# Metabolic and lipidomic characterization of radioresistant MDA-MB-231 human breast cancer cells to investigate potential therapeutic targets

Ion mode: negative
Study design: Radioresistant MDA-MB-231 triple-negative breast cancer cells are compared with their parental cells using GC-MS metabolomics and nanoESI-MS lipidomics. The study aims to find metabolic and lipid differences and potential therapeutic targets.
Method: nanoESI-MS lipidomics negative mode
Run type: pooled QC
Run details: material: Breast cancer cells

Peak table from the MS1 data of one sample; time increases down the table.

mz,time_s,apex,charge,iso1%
601.8,41,1.7e3,-,-
850.5,41,1.7e3,-,-
765.3,41,1.6e3,-,-
552.2,41,4.0e3,1,46
587.6,41,3.8e3,-,-
550.2,41,3.6e3,-,-
1067.0,41,3.2e3,-,-
1012.6,41,3.1e3,-,-
659.0,41,2.2e3,-,-
837.9,41,1.8e3,-,-
814.4,41,1.8e3,-,-
524.3,41,1.7e3,-,-
570.0,41,1.7e3,-,-
889.6,41,2.6e3,-,-
862.6,41,2.5e3,-,-
812.5,41,2.4e3,-,-
773.6,41,2.3e3,-,-
716.7,41,1.9e3,-,-
791.0,41,1.9e3,-,-
873.6,41,1.8e3,-,-
886.6,41,4.7e3,-,-
808.2,41,4.7e3,-,-
606.2,41,3.7e3,-,-
551.2,41,3.3e3,-,-
886.3,41,3.2e3,1,50
816.4,41,2.9e3,-,-
1061.1,41,2.4e3,-,-
1061.4,41,2.1e3,-,-
758.1,41,4.5e3,-,-
609.5,41,4.2e3,-,-
510.2,41,2.8e3,-,-
1087.7,41,2.5e3,-,-
642.1,41,2.5e3,-,-
617.7,41,2.5e3,-,-
766.7,41,2.4e3,-,-
746.5,41,2.4e3,-,-
634.9,41,2.4e3,-,-
1092.3,41,1.9e3,-,-
484.4,41,1.8e3,-,-
624.4,41,1.8e3,-,-
666.0,41,1.8e3,-,-
909.5,41,1.8e3,-,-
1052.4,41,1.6e3,1,86
612.3,41,4.6e3,-,-
1066.1,41,2.8e3,-,-
774.6,41,2.7e3,-,-
805.5,41,2.6e3,-,-
722.6,41,2.5e3,-,-
508.6,41,2.5e3,-,-
1042.5,41,2.5e3,-,-
1034.6,41,1.9e3,-,-
795.5,41,1.7e3,-,-
865.2,41,1.7e3,-,-
593.2,41,3.7e3,-,-
819.2,41,3.1e3,-,-
749.6,41,2.8e3,-,-
625.8,41,2.3e3,-,-
644.2,41,2.2e3,-,-
569.5,41,2.2e3,-,-
811.7,41,2.0e3,-,-
508.2,41,1.9e3,-,-
605.1,41,1.9e3,-,-
1034.8,41,1.6e3,-,-
510.7,41,3.7e3,-,-
600.0,41,3.6e3,-,-
598.0,41,3.0e3,-,-
623.0,41,2.8e3,-,-
1084.5,41,2.7e3,-,-
589.6,41,2.7e3,-,-
1013.4,41,2.6e3,1,80
569.1,41,2.6e3,-,-
721.5,41,2.4e3,-,-
643.1,41,2.3e3,-,-
732.3,41,2.3e3,-,-
792.6,41,2.0e3,-,-
1057.5,41,2.0e3,-,-
620.2,41,1.9e3,-,-
1059.6,41,1.8e3,-,-
757.8,42,3.8e3,-,-
597.5,42,3.7e3,-,-
509.4,42,3.6e3,-,-
888.7,42,3.4e3,-,-
533.2,42,3.2e3,-,-
540.2,42,2.9e3,-,-
764.5,42,2.5e3,-,-
744.4,42,2.3e3,-,-
745.6,42,2.1e3,-,-
1087.9,42,2.1e3,-,-
575.3,42,1.9e3,-,-
1070.4,42,1.8e3,-,-
507.3,42,1.7e3,-,-
615.4,42,4.7e3,-,-
578.0,42,4.7e3,-,-
888.6,42,3.2e3,-,-
830.5,42,2.2e3,-,-
575.1,42,1.8e3,-,-
555.2,42,1.8e3,-,-
732.5,42,1.7e3,-,-
551.7,42,1.7e3,-,-
1028.5,42,1.6e3,-,-
620.9,42,1.6e3,-,-
511.1,42,4.6e3,-,-
861.6,42,3.4e3,-,-
791.4,42,2.9e3,-,-
883.6,42,2.9e3,-,-
626.3,42,2.3e3,-,-
778.4,42,2.2e3,-,-
1042.4,42,2.1e3,-,-
693.5,42,1.9e3,-,-
554.5,42,1.9e3,-,-
1060.6,42,1.8e3,-,-
588.8,42,3.7e3,-,-
576.2,42,3.7e3,-,-
834.6,42,3.2e3,-,-
766.6,42,2.8e3,-,-
631.2,42,2.6e3,-,-
1070.8,42,1.8e3,-,-
1089.6,42,1.6e3,-,-
592.1,42,4.4e3,-,-
559.9,42,4.4e3,-,-
558.4,42,4.1e3,-,-
549.9,42,3.2e3,-,-
722.5,42,2.9e3,-,-
507.1,42,2.2e3,-,-
720.5,42,2.0e3,-,-
658.1,42,1.8e3,-,-
832.1,42,1.8e3,-,-
635.4,42,1.7e3,-,-
860.6,42,1.6e3,-,-
911.7,42,1.6e3,-,-
808.6,42,4.6e3,-,-
792.4,42,2.4e3,1,72
716.5,42,2.3e3,-,-
638.1,42,2.1e3,-,-
556.0,42,1.8e3,-,-
604.0,42,1.7e3,-,-
560.4,42,4.0e3,-,-
550.1,42,3.8e3,-,-
784.1,42,3.3e3,-,-
820.4,42,2.5e3,1,68
1038.6,42,2.2e3,-,-
831.7,42,2.2e3,-,-
846.5,42,2.2e3,-,-
1079.5,42,2.0e3,-,-
765.5,42,1.9e3,-,-
583.6,43,4.8e3,-,-
567.1,43,4.1e3,-,-
580.8,43,3.4e3,-,-
617.7,43,2.7e3,-,-
864.4,43,2.7e3,1,75
602.1,43,2.4e3,-,-
845.4,43,2.4e3,-,-
721.5,43,2.3e3,-,-
766.4,43,2.2e3,-,-
1030.3,43,2.2e3,1,84
637.1,43,2.0e3,-,-
1093.5,43,1.9e3,-,-
1088.7,43,1.9e3,-,-
1095.2,43,1.9e3,-,-
507.8,43,1.8e3,-,-
643.0,43,1.7e3,-,-
1055.5,43,1.7e3,-,-
629.1,43,1.7e3,-,-
632.6,43,3.1e3,-,-
630.7,43,3.1e3,-,-
599.8,43,2.9e3,-,-
776.5,43,2.9e3,-,-
775.3,43,2.2e3,-,-
548.1,43,2.2e3,-,-
570.3,43,2.1e3,-,-
1057.6,43,1.9e3,1,99
723.7,43,1.7e3,-,-
837.8,43,1.6e3,-,-
733.7,43,1.6e3,-,-
579.1,43,3.2e3,-,-
806.3,43,3.0e3,-,-
862.5,43,2.2e3,-,-
1051.6,43,2.0e3,-,-
771.8,43,1.8e3,-,-
656.0,43,1.7e3,-,-
718.6,43,4.1e3,-,-
719.6,43,3.8e3,-,-
632.4,43,3.3e3,-,-
1040.5,43,3.2e3,-,-
818.1,43,3.0e3,-,-
507.0,43,2.7e3,-,-
883.7,43,2.6e3,-,-
802.5,43,2.0e3,-,-
623.0,43,2.0e3,-,-
1095.6,43,2.0e3,-,-
643.3,43,1.6e3,-,-
1062.3,43,3.3e3,-,-
606.0,43,3.1e3,-,-
757.3,43,2.4e3,-,-
859.6,43,2.3e3,-,-
648.3,43,1.8e3,-,-
840.5,43,1.8e3,-,-
772.4,43,1.7e3,-,-
483.1,43,3.5e3,-,-
556.5,43,3.3e3,-,-
